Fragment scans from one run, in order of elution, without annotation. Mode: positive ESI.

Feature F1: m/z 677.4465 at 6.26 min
| m/z | rel. int. |
|---|---|
| 131.038 | 2 |
| 228.963 | 3 |
| 633.420 | 4 |
| 633.917 | 2 |
| 641.433 | 100 |
| 641.936 | 59 |
| 642.439 | 21 |
| 642.938 | 6 |
| 643.437 | 2 |
| 675.451 | 5 |
| 677.445 | 74 |

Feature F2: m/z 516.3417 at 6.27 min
| m/z | rel. int. |
|---|---|
| 104.955 | 1 |
| 186.972 | 1 |
| 228.964 | 1 |
| 268.983 | 1 |
| 495.315 | 2 |
| 495.824 | 1 |
| 516.341 | 100 |

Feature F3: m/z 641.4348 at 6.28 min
| m/z | rel. int. |
|---|---|
| 117.057 | 1 |
| 641.434 | 100 |

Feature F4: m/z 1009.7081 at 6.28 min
| m/z | rel. int. |
|---|---|
| 1007.691 | 1 |
| 1009.707 | 100 |

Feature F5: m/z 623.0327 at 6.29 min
| m/z | rel. int. |
|---|---|
| 228.963 | 6 |
| 269.920 | 5 |
| 287.935 | 4 |
| 289.928 | 9 |
| 290.913 | 5 |
| 291.922 | 5 |
| 311.933 | 4 |
| 331.942 | 12 |
| 333.936 | 4 |
| 351.950 | 12 |
| 352.935 | 4 |
| 353.946 | 4 |
| 373.954 | 5 |
| 391.966 | 4 |
| 393.962 | 22 |
| 395.960 | 5 |
| 411.974 | 5 |
| 413.968 | 14 |
| 415.966 | 16 |
| 455.982 | 19 |
| 457.978 | 6 |
| 475.989 | 22 |
| 477.984 | 33 |
| 478.979 | 4 |
| 540.004 | 100 |
| 541.008 | 9 |
| 558.016 | 34 |
| 623.032 | 66 |

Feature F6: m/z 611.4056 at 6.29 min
| m/z | rel. int. |
|---|---|
| 128.920 | 1 |
| 186.970 | 2 |
| 188.944 | 1 |
| 214.946 | 3 |
| 228.962 | 11 |
| 254.963 | 1 |
| 378.963 | 2 |
| 516.332 | 2 |
| 545.367 | 3 |
| 545.865 | 2 |
| 567.377 | 8 |
| 567.880 | 6 |
| 568.379 | 2 |
| 568.883 | 1 |
| 585.365 | 1 |
| 588.686 | 1 |
| 590.388 | 1 |
| 590.877 | 1 |
| 600.879 | 1 |
| 608.377 | 1 |
| 611.404 | 100 |

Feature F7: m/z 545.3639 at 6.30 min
| m/z | rel. int. |
|---|---|
| 104.956 | 1 |
| 157.094 | 1 |
| 186.973 | 1 |
| 214.944 | 1 |
| 228.963 | 3 |
| 516.343 | 1 |
| 516.846 | 1 |
| 524.345 | 1 |
| 524.846 | 1 |
| 545.363 | 100 |

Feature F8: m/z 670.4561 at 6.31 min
| m/z | rel. int. |
|---|---|
| 195.063 | 1 |
| 228.962 | 1 |
| 519.259 | 2 |
| 520.266 | 1 |
| 633.421 | 1 |
| 640.425 | 2 |
| 641.435 | 8 |
| 641.939 | 5 |
| 642.437 | 2 |
| 644.741 | 1 |
| 670.456 | 100 |

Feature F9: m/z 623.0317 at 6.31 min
| m/z | rel. int. |
|---|---|
| 228.963 | 7 |
| 287.931 | 5 |
| 289.929 | 6 |
| 291.920 | 6 |
| 311.934 | 4 |
| 331.942 | 13 |
| 333.942 | 4 |
| 351.947 | 9 |
| 352.935 | 4 |
| 353.944 | 5 |
| 373.956 | 5 |
| 393.962 | 22 |
| 395.955 | 5 |
| 413.968 | 14 |
| 415.966 | 13 |
| 455.980 | 20 |
| 457.978 | 7 |
| 475.990 | 26 |
| 477.985 | 41 |
| 478.974 | 3 |
| 494.000 | 3 |
| 540.003 | 100 |
| 541.005 | 10 |
| 545.361 | 7 |
| 545.866 | 5 |
| 558.015 | 34 |
| 589.391 | 4 |
| 623.031 | 73 |

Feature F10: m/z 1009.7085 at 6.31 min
| m/z | rel. int. |
|---|---|
| 214.947 | 2 |
| 381.291 | 2 |
| 1007.690 | 8 |
| 1009.707 | 100 |

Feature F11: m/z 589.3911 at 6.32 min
| m/z | rel. int. |
|---|---|
| 157.094 | 1 |
| 214.945 | 1 |
| 228.964 | 2 |
| 310.303 | 1 |
| 327.323 | 2 |
| 516.349 | 2 |
| 516.843 | 4 |
| 519.260 | 6 |
| 520.259 | 2 |
| 545.364 | 56 |
| 545.863 | 35 |
| 546.367 | 13 |
| 546.867 | 4 |
| 558.007 | 2 |
| 561.384 | 1 |
| 568.372 | 1 |
| 568.869 | 1 |
| 578.370 | 1 |
| 585.861 | 3 |
| 586.038 | 3 |
| 586.365 | 5 |
| 587.045 | 1 |
| 587.547 | 10 |
| 589.392 | 100 |

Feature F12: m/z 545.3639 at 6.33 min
| m/z | rel. int. |
|---|---|
| 104.956 | 1 |
| 186.968 | 1 |
| 228.963 | 1 |
| 524.339 | 1 |
| 524.842 | 1 |
| 545.363 | 100 |

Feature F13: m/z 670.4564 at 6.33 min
| m/z | rel. int. |
|---|---|
| 117.057 | 1 |
| 228.964 | 1 |
| 519.258 | 1 |
| 640.927 | 1 |
| 641.434 | 1 |
| 670.456 | 100 |

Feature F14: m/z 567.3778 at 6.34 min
| m/z | rel. int. |
|---|---|
| 117.057 | 1 |
| 186.969 | 1 |
| 254.964 | 1 |
| 310.297 | 1 |
| 327.325 | 1 |
| 545.362 | 1 |
| 546.355 | 2 |
| 556.351 | 3 |
| 556.856 | 2 |
| 567.377 | 100 |

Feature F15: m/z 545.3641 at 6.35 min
| m/z | rel. int. |
|---|---|
| 228.964 | 1 |
| 524.341 | 1 |
| 524.842 | 1 |
| 545.364 | 100 |

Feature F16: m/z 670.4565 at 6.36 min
| m/z | rel. int. |
|---|---|
| 519.259 | 1 |
| 670.456 | 100 |

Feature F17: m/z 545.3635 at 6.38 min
| m/z | rel. int. |
|---|---|
| 228.963 | 1 |
| 524.338 | 2 |
| 524.841 | 1 |
| 545.363 | 100 |

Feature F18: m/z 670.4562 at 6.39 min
| m/z | rel. int. |
|---|---|
| 669.446 | 2 |
| 669.769 | 1 |
| 669.951 | 1 |
| 670.456 | 100 |

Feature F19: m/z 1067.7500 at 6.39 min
| m/z | rel. int. |
|---|---|
| 157.092 | 1 |
| 1065.743 | 1 |
| 1067.751 | 100 |

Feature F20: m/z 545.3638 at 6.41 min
| m/z | rel. int. |
|---|---|
| 228.964 | 1 |
| 524.339 | 1 |
| 524.841 | 1 |
| 545.363 | 100 |

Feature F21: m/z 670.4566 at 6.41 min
| m/z | rel. int. |
|---|---|
| 519.256 | 1 |
| 640.428 | 1 |
| 670.456 | 100 |

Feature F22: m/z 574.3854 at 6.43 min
| m/z | rel. int. |
|---|---|
| 545.363 | 2 |
| 545.866 | 1 |
| 553.362 | 1 |
| 553.861 | 1 |
| 574.385 | 100 |

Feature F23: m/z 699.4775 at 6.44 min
| m/z | rel. int. |
|---|---|
| 117.057 | 1 |
| 228.963 | 1 |
| 669.449 | 1 |
| 669.948 | 1 |
| 670.457 | 5 |
| 670.955 | 3 |
| 671.464 | 1 |
| 699.477 | 100 |

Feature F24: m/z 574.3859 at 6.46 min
| m/z | rel. int. |
|---|---|
| 553.361 | 1 |
| 553.863 | 1 |
| 574.385 | 100 |

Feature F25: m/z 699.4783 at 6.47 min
| m/z | rel. int. |
|---|---|
| 228.962 | 1 |
| 669.448 | 1 |
| 669.945 | 1 |
| 670.454 | 2 |
| 670.959 | 1 |
| 699.477 | 100 |

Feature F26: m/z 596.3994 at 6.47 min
| m/z | rel. int. |
|---|---|
| 64.934 | 1 |
| 157.094 | 1 |
| 184.865 | 1 |
| 186.969 | 1 |
| 188.944 | 1 |
| 228.963 | 2 |
| 308.867 | 1 |
| 310.299 | 1 |
| 327.325 | 1 |
| 519.257 | 2 |
| 574.384 | 1 |
| 574.884 | 1 |
| 575.382 | 1 |
| 575.874 | 1 |
| 585.377 | 3 |
| 585.880 | 1 |
| 586.383 | 1 |
| 596.400 | 100 |

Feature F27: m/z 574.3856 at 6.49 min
| m/z | rel. int. |
|---|---|
| 553.362 | 1 |
| 553.864 | 1 |
| 574.385 | 100 |

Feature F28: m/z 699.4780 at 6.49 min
| m/z | rel. int. |
|---|---|
| 117.056 | 1 |
| 699.477 | 100 |

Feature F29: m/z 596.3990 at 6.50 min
| m/z | rel. int. |
|---|---|
| 104.954 | 1 |
| 157.092 | 1 |
| 184.863 | 2 |
| 186.970 | 1 |
| 214.944 | 1 |
| 228.962 | 4 |
| 244.933 | 1 |
| 266.873 | 1 |
| 295.131 | 1 |
| 296.138 | 1 |
| 309.313 | 1 |
| 310.296 | 3 |
| 327.326 | 1 |
| 348.777 | 1 |
| 348.882 | 1 |
| 352.961 | 1 |
| 519.254 | 5 |
| 520.281 | 1 |
| 566.697 | 1 |
| 573.385 | 1 |
| 574.379 | 4 |
| 574.887 | 1 |
| 575.369 | 1 |
| 584.365 | 1 |
| 585.375 | 5 |
| 585.877 | 5 |
| 586.379 | 1 |
| 596.399 | 100 |

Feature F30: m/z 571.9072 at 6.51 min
| m/z | rel. int. |
|---|---|
| 99.044 | 7 |
| 104.956 | 8 |
| 157.096 | 24 |
| 184.865 | 11 |
| 215.142 | 9 |
| 295.173 | 8 |
| 353.217 | 8 |
| 371.236 | 8 |
| 429.272 | 9 |
| 553.361 | 100 |
| 553.863 | 63 |
| 554.367 | 32 |
| 568.888 | 14 |
| 569.396 | 7 |

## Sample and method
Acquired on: impact HD
Study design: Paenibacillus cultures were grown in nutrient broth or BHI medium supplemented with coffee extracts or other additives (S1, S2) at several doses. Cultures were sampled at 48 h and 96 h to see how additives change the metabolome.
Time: 96 h
Material: bacterial culture extract
Run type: medium control
Medium: Nutrient Broth
Data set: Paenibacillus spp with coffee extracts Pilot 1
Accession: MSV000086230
